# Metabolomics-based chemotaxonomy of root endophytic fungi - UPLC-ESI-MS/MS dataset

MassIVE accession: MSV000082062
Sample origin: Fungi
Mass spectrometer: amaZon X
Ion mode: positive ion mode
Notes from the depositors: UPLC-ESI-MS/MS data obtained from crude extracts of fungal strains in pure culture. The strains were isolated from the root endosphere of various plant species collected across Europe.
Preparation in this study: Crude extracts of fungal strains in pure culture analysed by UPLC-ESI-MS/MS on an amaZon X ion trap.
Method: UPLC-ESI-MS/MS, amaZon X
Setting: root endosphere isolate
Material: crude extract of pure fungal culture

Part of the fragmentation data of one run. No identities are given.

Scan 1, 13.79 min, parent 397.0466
185.1320 7
227.1305 10
237.1304 8
241.0806 10
251.1972 25
269.1943 46
271.2009 10
283.2560 10
293.1353 34
294.1741 7
297.2167 7
307.1810 20
311.1526 91
312.1720 24
325.1665 23
335.1702 11
377.2629 100
378.2483 34

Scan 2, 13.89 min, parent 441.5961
133.0950 38
145.1390 44
149.1249 38
159.0764 35
187.1423 42
189.0966 54
207.0291 44
215.1295 100
231.1588 42
233.1584 73
235.0961 71
261.0710 32
271.1597 29
285.0786 36
287.2298 79
299.1825 31
317.3436 37
423.1190 89

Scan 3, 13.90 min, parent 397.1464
241.0537 9
251.1281 22
253.1804 7
269.1777 28
270.2064 6
271.1531 10
283.1866 11
293.1887 22
294.1364 8
307.1895 17
308.1838 7
311.1763 100
312.2210 24
325.2144 13
335.2556 12
337.2649 7
377.2614 90
378.2572 25

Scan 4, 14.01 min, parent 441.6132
163.0880 18
173.9762 15
189.0859 23
215.1996 15
233.1593 17
235.1699 21
253.1151 16
287.2389 33
288.2500 14
289.1394 21
369.2281 37
381.2094 20
395.2802 16
405.3672 18
409.1316 16
422.3207 39
423.2974 91
424.3778 100

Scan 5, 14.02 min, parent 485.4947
228.0616 15
313.3015 12
315.2378 11
360.2017 18
387.2324 13
413.2809 12
424.3338 11
428.2198 11
440.2666 19
441.1888 35
443.0918 13
454.2678 11
466.3827 100
467.0808 12
467.3549 39
468.2401 26
469.3225 20
483.9323 12

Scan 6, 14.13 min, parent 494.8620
242.2109 5
268.2404 6
270.2876 100
271.2534 23
298.3031 14
375.2445 3
461.2177 6
463.1469 2
476.1681 2

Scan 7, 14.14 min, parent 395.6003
159.0385 28
188.9685 12
199.0442 20
241.0855 17
251.1720 19
253.1308 16
265.1035 12
269.1625 48
270.1678 31
271.1354 17
283.1359 16
293.2060 32
297.1289 14
307.1251 25
311.1932 93
325.1024 20
376.3045 43
377.2831 100

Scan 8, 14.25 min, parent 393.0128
113.0723 7
148.9933 100
149.9936 8
151.0836 3
167.0137 18
167.8582 2
192.8642 3
259.9814 9
260.9520 9
261.8701 2
279.0584 54
280.0482 8
281.0675 21
282.1656 4
335.2094 3

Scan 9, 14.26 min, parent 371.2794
111.0416 62
129.0716 100
130.0787 4
147.0034 68
148.0843 9
239.9070 5
240.8064 15
241.0410 19
242.1040 10
257.8347 3
258.1483 2
259.0981 64
260.0857 4
278.0844 2

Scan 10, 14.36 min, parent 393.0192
149.0015 55
177.1366 99
178.1481 17
199.0862 21
225.0948 15
227.0840 25
237.1167 14
249.1268 18
263.1306 21
267.1390 47
279.0600 26
281.1375 14
289.1518 100
290.1635 17
307.1754 47
321.1077 39
333.2505 15
376.1892 55

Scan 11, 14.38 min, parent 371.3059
111.0743 53
129.0237 100
145.0796 12
147.0151 71
167.1779 14
239.1157 10
239.9688 19
240.8308 18
241.0428 21
259.0431 75
267.1296 12
268.2453 16
334.1399 17
339.1469 12
340.1779 13
351.2000 14
352.2460 10
353.2503 18

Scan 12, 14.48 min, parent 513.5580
273.1255 15
283.1021 14
284.1765 5
393.2448 7
437.2841 10
439.3622 10
453.1513 9
455.2964 9
456.3166 10
465.2815 13
467.4140 13
471.1828 5
475.3564 7
479.3213 100
493.2804 8
494.3696 5
496.3914 6
509.2719 7

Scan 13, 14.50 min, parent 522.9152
187.9629 3
268.1386 4
270.2948 74
271.2713 11
297.3249 4
298.3497 100
299.3184 18
300.3098 3
419.1779 4
453.2623 2
464.3225 2
480.0323 4
481.1808 4
482.2695 2
504.4172 3
505.1567 3
505.5096 2
507.5995 2

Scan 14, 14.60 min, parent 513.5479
255.1706 16
283.2009 27
327.0424 22
339.1783 18
351.1296 16
422.4262 20
447.4744 14
451.2145 14
469.2632 17
470.3801 18
477.2657 40
478.2830 21
479.3554 100
480.3364 16
480.9629 15
494.3587 29
495.2370 42
496.3192 41

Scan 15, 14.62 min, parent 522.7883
237.0961 8
239.0478 8
269.2667 10
270.2528 57
271.2919 8
297.1570 36
298.2958 52
299.2940 8
380.3129 10
407.2381 9
423.2787 8
461.3806 7
465.3185 100
477.3053 13
481.0959 6
504.3249 10
505.3610 12
506.3846 8

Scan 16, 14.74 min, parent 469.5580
283.1316 25
293.2722 20
359.0972 18
369.0873 17
377.2093 18
383.0660 19
392.2795 17
410.1974 20
413.1002 70
423.1707 19
424.0844 19
425.2423 39
426.7093 16
434.6753 18
450.1627 18
451.2758 27
452.4168 100
453.2054 24

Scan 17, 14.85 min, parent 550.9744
241.3062 3
283.1089 7
293.1141 2
296.2427 3
298.3260 100
299.3209 18
300.0533 2
341.0198 4
341.2511 5
358.3320 3
447.3559 3
487.1668 2
491.2165 3
505.1931 4
506.3460 2
533.3363 2
534.6666 4
535.3807 85

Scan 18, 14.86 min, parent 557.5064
186.1466 27
190.1469 21
289.8982 20
344.1974 19
355.2172 23
368.1923 21
385.1582 50
395.2719 22
429.3042 23
431.1968 21
472.2080 23
512.3625 21
513.2645 41
538.3557 100
539.3261 20
540.2194 29
541.2376 84
555.3230 22

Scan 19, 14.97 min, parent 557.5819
303.1621 20
329.2050 22
371.1752 62
377.2476 22
379.2252 25
427.2804 20
431.1996 31
439.3216 17
459.3229 18
513.2979 46
515.2222 25
520.4866 20
521.2965 60
538.3127 70
539.0358 24
539.3657 44
540.3689 100
542.4978 18

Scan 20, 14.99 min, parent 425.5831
229.1693 28
233.1620 64
269.9739 27
293.3030 28
314.0535 38
327.1768 46
339.3276 29
364.2412 28
365.2078 65
379.3072 41
380.0804 33
382.4104 38
396.3142 62
398.2445 35
406.3349 61
407.2261 95
408.0775 48
409.2509 100

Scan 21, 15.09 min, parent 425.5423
168.0536 18
173.0754 12
186.0752 23
200.0093 14
211.1229 10
239.0416 17
244.0683 12
257.2098 11
298.2961 13
365.1669 33
366.1991 16
379.3092 11
396.2350 32
397.2189 11
406.0889 20
406.3330 37
407.2342 100
408.2449 66

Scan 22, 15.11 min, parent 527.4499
197.0229 11
213.0741 8
215.1307 3
255.0995 100
256.1323 13
269.0078 3
283.2254 4
297.2755 3
327.1444 11
438.3023 3
441.2213 9
443.3287 4
481.3696 4
507.4416 3
508.3266 10
509.2953 12
510.3706 5
525.2970 29

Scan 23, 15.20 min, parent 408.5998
226.1404 20
240.1643 20
242.0785 7
268.1195 31
269.0973 7
294.1663 6
308.1458 9
322.2020 7
336.2803 10
350.2642 100
351.3025 27
364.3009 31
366.2647 89
367.3155 20
380.2439 25
381.2896 11
390.2634 31
391.2740 11

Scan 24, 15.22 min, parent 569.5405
213.1440 4
255.1090 37
256.1486 2
271.0735 27
272.0735 3
312.2800 4
313.1767 100
314.1495 27
315.0497 4
371.1158 4
405.2095 2
457.0867 9
458.0533 2
469.2086 4
513.2087 4
532.3223 2
535.2939 5
552.3379 2

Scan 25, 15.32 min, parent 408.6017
195.0468 9
226.1251 31
240.1581 20
266.1262 8
268.1568 32
284.1288 12
294.1206 9
308.2184 13
322.1752 10
350.2505 100
351.2143 15
364.2635 40
365.2328 16
366.2655 84
367.2601 15
380.2314 38
390.2586 29
391.2222 14

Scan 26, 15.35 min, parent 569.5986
255.1277 34
271.0749 12
313.1722 100
314.1618 16
371.2211 12
400.9678 7
413.0974 10
457.0871 28
458.0807 5
469.1831 9
513.1703 50
514.1764 12
535.3196 46
538.1152 6
550.3317 7
551.2946 9
552.2603 8
553.2823 6

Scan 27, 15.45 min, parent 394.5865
134.0947 100
135.1013 8
199.0779 8
211.0946 7
218.2726 3
252.0586 4
267.1293 6
268.1099 22
269.1685 11
282.1650 10
297.2180 2
308.1485 3
322.2122 23
323.2172 43
324.1027 9
324.2708 2
335.2275 4
336.1261 2

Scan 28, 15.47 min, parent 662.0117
405.1855 43
406.2069 8
467.3865 4
489.3041 100
490.3512 28
491.3122 4
495.1935 47
551.2457 53
607.2634 29

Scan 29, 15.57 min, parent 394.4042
134.0867 18
199.0423 9
211.0688 8
223.1472 6
225.0632 6
227.1394 5
249.1065 4
251.1120 7
265.1486 4
267.1636 25
268.1294 100
269.1440 37
270.2173 5
283.1972 9
309.2073 6
323.2189 10
335.1930 19
375.2889 9

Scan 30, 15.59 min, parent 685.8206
292.0530 12
304.1168 16
383.2156 13
405.0840 39
429.4904 12
473.3344 17
514.7850 21
515.3027 100
612.3031 18
617.3257 22
617.4909 18
642.2723 11
648.2412 16
649.4283 13
650.4285 20
654.3664 18
667.2549 24
668.2944 18

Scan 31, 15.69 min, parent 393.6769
134.1003 42
135.1195 6
195.0565 7
199.0802 7
211.1244 7
225.1209 6
251.1260 7
267.1122 20
268.1262 100
269.1068 31
291.1624 6
309.1237 8
322.1873 11
323.1798 23
335.2496 9
336.1967 6
337.1920 6
375.2316 8

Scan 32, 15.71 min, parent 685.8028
371.1837 29
372.1559 8
387.2016 8
429.2043 61
430.2073 9
431.2272 75
489.2831 66
515.3001 100
611.3723 27
612.3675 19
613.3572 28
617.4306 18
618.4623 8
641.3010 9
649.2102 9
665.4003 8
667.3838 10
669.2615 9

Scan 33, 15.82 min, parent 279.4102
109.0000 18
121.0680 25
125.0517 10
131.0987 19
135.1151 28
149.0900 20
163.0492 14
169.0090 9
175.1039 10
177.1048 33
180.0392 11
180.9836 26
191.0350 21
201.1767 9
207.0907 11
208.0624 100
209.0532 26
235.1730 9

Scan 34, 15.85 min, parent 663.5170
297.2975 12
311.2520 5
336.1292 12
377.2189 4
405.1964 13
489.3004 26
490.2972 8
495.2300 25
496.1879 19
503.2760 5
517.3127 3
549.2512 10
551.2455 92
552.2480 27
607.2777 100
608.2727 31
645.4225 6
646.4723 4

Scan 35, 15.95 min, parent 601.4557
349.1581 45
350.1150 9
459.1138 3
459.3287 3
545.3925 4
583.2756 2
599.4084 100

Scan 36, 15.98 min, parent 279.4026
107.0764 8
121.1136 13
135.0873 13
137.0064 7
145.1166 7
149.1029 21
159.0597 7
163.0248 12
167.0683 6
169.0820 7
177.0793 24
181.0443 17
191.1312 12
205.0722 6
207.1101 9
208.0525 100
209.0500 23
219.1473 8

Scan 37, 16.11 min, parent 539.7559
197.0954 24
255.0888 100
256.1013 59
283.1908 43
284.0862 16
302.1316 20
311.2046 19
327.1578 55
337.1161 16
493.3258 15
497.1872 21
499.2020 16
517.5504 16
520.3566 68
521.3408 16
522.3482 70
522.9935 18
523.2927 41

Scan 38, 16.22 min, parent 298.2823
133.0529 3
148.1156 4
153.0577 10
169.9592 6
179.9970 36
182.2157 4
183.0842 5
185.0216 4
195.0532 5
198.0216 6
237.0430 5
238.2351 7
251.0338 7
253.1435 11
254.3156 5
256.1688 5
279.0810 25
280.0745 100

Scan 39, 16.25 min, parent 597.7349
213.0345 6
255.0764 25
256.1529 5
271.0891 20
272.1173 4
312.1761 2
313.1492 100
314.1533 13
315.1815 3
429.2673 3
479.4852 2
521.3248 9
539.2854 3
567.2931 2
578.3926 4
579.3588 3
580.1396 3
580.5950 3

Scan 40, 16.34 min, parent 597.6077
213.0650 3
255.1078 32
256.0540 3
271.1290 14
272.1549 4
313.1488 100
314.1440 16
315.1620 3
406.3116 2
493.2328 3
563.2280 2

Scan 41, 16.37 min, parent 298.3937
111.9906 4
133.1391 6
153.1162 6
162.9282 4
179.9970 30
183.0016 4
222.9020 4
235.0218 4
242.0947 4
247.1472 4
253.0392 21
254.1781 4
262.0473 5
279.1358 12
279.7457 22
280.0400 100
281.1949 10
282.2718 3

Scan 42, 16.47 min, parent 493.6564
269.1017 11
381.2152 100
382.2105 22

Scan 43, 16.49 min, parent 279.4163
107.0540 16
121.0233 27
122.1502 10
129.0650 9
131.0449 9
135.0974 12
145.1140 21
149.0898 15
150.0000 9
153.9857 11
159.0193 17
167.0444 8
173.0464 12
177.0471 25
180.9973 23
208.0711 100
209.0684 10
264.0291 8

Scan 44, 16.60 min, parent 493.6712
239.1923 3
269.1192 19
270.1440 3
381.2133 100
382.1937 24
447.1613 4
448.3247 3
461.3109 2
476.4211 3

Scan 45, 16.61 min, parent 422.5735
134.0885 59
135.0564 5
148.1109 14
190.1566 3
195.0237 2
252.1700 2
266.1461 3
274.2513 3
296.1927 10
297.2516 4
322.2042 12
323.1957 3
336.2291 100
337.2039 41
338.2203 8
350.2228 9
351.2407 5

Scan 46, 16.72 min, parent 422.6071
134.0840 28
135.0488 4
148.0414 11
149.1479 3
296.2130 8
297.2628 4
322.2016 9
323.2319 3
336.2094 100
337.2510 38
338.2805 7
350.2650 12
351.2037 6
352.1492 2

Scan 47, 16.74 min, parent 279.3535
109.0207 11
121.1096 21
123.0353 8
131.1397 7
135.1148 25
145.1596 9
149.1081 14
159.0759 8
163.1216 6
167.0893 18
169.1082 10
177.0661 30
181.0629 15
191.0011 16
205.0179 6
207.0189 14
208.0514 100
209.0869 35

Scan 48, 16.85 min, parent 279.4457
121.0864 30
123.1029 7
131.0662 6
135.0957 15
145.1302 9
149.0732 21
153.1179 6
163.0511 7
167.0264 13
169.0901 9
173.0300 7
177.0018 20
181.0547 12
191.0962 21
205.1556 7
206.9833 10
208.0458 100
209.0799 15

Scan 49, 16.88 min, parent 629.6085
210.9594 18
317.1953 100
318.1026 15
319.2692 22
332.0528 17
356.1469 16
371.1145 35
373.2336 61
376.0541 13
413.1483 14
415.2065 45
583.2373 22
592.8872 12
610.4515 12
611.4005 28
612.3995 33
612.6479 14
620.7094 12

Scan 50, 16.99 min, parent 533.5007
195.0072 100
196.1045 5
251.0535 43
252.0782 12
291.0219 5
339.2143 26
361.2901 12
393.3621 5
450.4281 5
462.3656 5
471.3488 7
489.4839 5
502.5566 6
514.4565 6
515.3239 16
516.1780 10
516.4208 11
531.5096 5

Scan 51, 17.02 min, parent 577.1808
219.2236 5
265.2849 13
279.2660 4
297.1540 5
313.1736 9
321.1710 12
357.2600 7
393.1906 21
405.1885 14
422.3022 5
447.2108 8
489.4636 5
507.2867 21
525.4657 6
546.3577 5
557.3503 9
568.3220 5
575.2955 100

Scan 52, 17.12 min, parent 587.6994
211.0701 4
279.1155 4
335.1325 100
336.1188 10
337.3144 5
445.1285 6
446.2626 6
474.2538 54
475.2856 18
477.2417 4
492.2093 4
529.4091 3
530.3030 71
531.3447 33
542.4282 3
543.3934 22
544.5054 3
554.3055 3

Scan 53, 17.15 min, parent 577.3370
185.0384 7
239.1458 4
265.2849 15
319.1797 7
321.1512 12
358.2329 7
373.2406 4
393.2077 10
394.0764 4
405.1932 10
447.4217 5
508.3428 6
516.3561 5
519.3042 4
532.2532 5
558.5847 7
559.3369 7
575.2964 100

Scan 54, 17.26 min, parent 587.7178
316.0716 12
335.1903 63
337.0846 14
392.9932 13
474.2421 67
475.2978 28
481.3971 12
487.9281 15
504.4821 15
530.3074 100
531.2416 52
541.2640 18
543.2202 13
544.6110 13
567.9595 11
570.4004 15
570.9240 12
571.3317 13

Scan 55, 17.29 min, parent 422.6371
133.0064 6
148.1180 21
195.0907 73
196.1808 8
239.2077 8
296.2875 7
298.3329 6
322.2053 36
323.2072 10
336.2635 100
337.2310 32
350.1943 16
351.4241 8
376.1586 6
376.8088 15
377.1924 28
377.9555 7
378.3538 7

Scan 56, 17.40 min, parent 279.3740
107.1206 14
121.1119 18
131.0462 12
135.1375 13
137.0205 8
145.0684 11
149.0457 20
154.0011 7
169.0528 11
173.0884 19
177.0186 29
179.9720 16
181.0412 10
191.0795 16
207.0533 10
208.0642 100
209.0545 9
219.1512 9

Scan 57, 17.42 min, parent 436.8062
134.0860 24
148.0633 10
162.1152 5
195.0880 5
310.1812 6
322.1873 7
323.1680 4
336.2429 71
337.2498 24
338.1257 6
350.2643 100
351.2327 32
352.2618 7
364.2129 8
391.1618 7
392.1978 5
418.3708 5
419.2766 4

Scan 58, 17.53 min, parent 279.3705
107.0783 15
109.1254 10
121.0932 26
131.0621 8
135.1592 22
145.0755 14
149.0117 23
159.0430 9
163.0717 8
167.0645 19
169.0286 6
173.0481 9
177.0381 29
179.9572 7
181.0047 8
191.0700 20
208.0342 100
209.1331 27

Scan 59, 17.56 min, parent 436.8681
134.0604 10
148.0773 11
149.0793 3
195.0874 8
239.0458 5
296.1553 4
322.2225 6
336.2316 100
337.2111 23
338.2215 4
350.2532 89
351.2065 31
352.3388 4
364.2602 11
375.0923 3
378.4028 4
391.2274 11
421.1145 3

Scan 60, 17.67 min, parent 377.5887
133.0807 30
151.0589 39
157.0828 27
159.0977 46
171.0768 49
195.1372 37
237.1088 24
251.1987 95
253.1821 83
265.1183 37
284.1475 26
290.9825 32
293.1035 100
297.0780 41
309.1511 43
321.2386 26
321.9906 32
375.6527 24

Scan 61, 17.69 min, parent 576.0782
235.0964 86
265.2335 32
269.2141 20
291.1318 100
292.0342 25
295.0297 39
313.1874 21
318.9992 25
393.0935 43
501.4467 17
503.3122 20
529.2241 27
532.2410 19
533.2448 47
534.1989 22
558.1522 28
559.4171 18
574.3958 24

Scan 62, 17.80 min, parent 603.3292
175.1563 45
189.1565 55
208.0220 59
216.8245 53
233.1782 49
247.0767 84
263.1233 65
319.2126 84
341.3837 59
447.4246 50
529.3654 51
535.3245 56
541.4514 50
545.5222 93
557.3400 100
559.4041 83
584.3431 56
585.3161 72

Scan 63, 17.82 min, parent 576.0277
235.0555 72
247.1747 17
265.2998 23
291.0530 100
292.0923 34
295.1277 15
313.1789 25
319.1611 25
321.3084 14
341.2770 16
405.1448 25
463.3344 20
506.8112 27
531.1561 17
533.2097 48
534.1931 16
554.6428 18
559.3439 24

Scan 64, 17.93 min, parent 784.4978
445.1470 22
522.3425 29
553.5538 20
598.0532 19
599.4241 63
600.3566 21
601.5005 55
603.4786 100
604.4125 42
605.4782 24
677.4129 70
678.3011 20
721.6783 19
725.5369 19
737.3034 21
747.3749 20
754.3702 22
755.1505 20

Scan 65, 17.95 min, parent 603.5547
247.2499 69
265.0058 58
265.2437 39
341.1654 89
504.1159 37
529.4313 100
539.4586 55
546.5321 34
557.2646 71
558.3141 36
564.2100 35
568.2729 38
571.3807 54
580.0811 36
580.8014 46
584.4612 50
587.2426 34
593.7727 42

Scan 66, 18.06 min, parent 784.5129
380.1156 25
502.3023 66
575.3663 25
599.4188 49
601.4275 84
602.5155 46
603.4451 100
604.4584 83
643.4620 93
667.7407 25
677.4359 70
678.2720 29
679.3890 92
722.4116 26
767.6212 23
774.3621 25
775.8358 24
779.3985 52

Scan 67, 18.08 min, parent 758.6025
431.1468 27
479.1062 29
576.4319 29
577.5188 100
578.2991 29
664.3185 80
665.3315 57
666.3788 27
677.3030 33
679.3411 35
710.3408 55
713.2513 27
716.3068 63
738.4692 84
739.4011 58
740.0937 35
740.5016 44
745.9874 27

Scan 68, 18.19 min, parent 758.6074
429.0548 15
577.2526 19
578.1595 27
601.5325 25
603.2949 30
657.9167 20
664.3937 37
665.2687 30
666.2934 21
669.2983 19
677.8656 17
710.2770 65
711.1549 19
716.3109 34
734.7780 17
738.5284 100
739.5415 58
749.8613 16

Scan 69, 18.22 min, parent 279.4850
107.1181 4
135.0350 9
137.1380 4
144.9603 4
149.0195 12
153.0420 16
163.0260 4
166.9128 5
167.9689 5
176.1272 4
177.0580 11
180.0315 100
181.0897 8
181.9716 12
191.1331 8
208.0282 30
209.0423 18
248.0289 6

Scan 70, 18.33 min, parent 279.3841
120.0186 10
121.1039 17
135.0459 11
148.0656 8
149.0451 26
153.0031 13
154.0194 13
159.0999 9
163.1281 10
173.1826 15
177.0531 11
180.0003 100
182.0672 12
191.0152 11
204.9547 11
207.0353 11
208.0670 68
209.0515 25

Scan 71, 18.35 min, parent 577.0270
245.2831 36
265.0679 71
266.9915 56
313.2644 91
319.2232 47
339.2639 61
393.1479 51
449.0234 45
450.7640 41
477.1424 94
515.1782 46
529.7720 39
538.0848 39
551.8079 39
555.3318 100
557.9360 48
559.7954 46
575.2397 44

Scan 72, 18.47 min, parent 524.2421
419.0992 20
427.1689 12
443.8954 28
464.9936 25
465.9290 15
466.1335 20
477.8853 16
483.8809 15
499.7401 12
500.6987 16
501.0534 92
501.5285 75
502.0614 100
502.6599 92
502.9165 30
503.2730 27
504.1481 20
507.0768 12

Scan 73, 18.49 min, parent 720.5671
334.1012 77
335.0900 24
336.1283 11
337.1749 10
378.0656 17
378.9438 10
407.9943 15
410.1170 13
432.0141 12
458.1136 28
577.4116 20
578.4299 15
674.3565 100
675.2368 26
675.4294 12
688.7094 38
701.2693 12
716.5818 13

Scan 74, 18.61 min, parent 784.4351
393.2538 52
530.8030 50
581.8973 62
593.8032 71
614.4857 52
656.7108 44
675.2941 63
684.5223 100
701.7292 56
711.4568 69
723.2217 51
723.9464 64
734.5534 64
736.7767 66
737.6223 74
741.9448 93
744.3590 52
764.2360 59
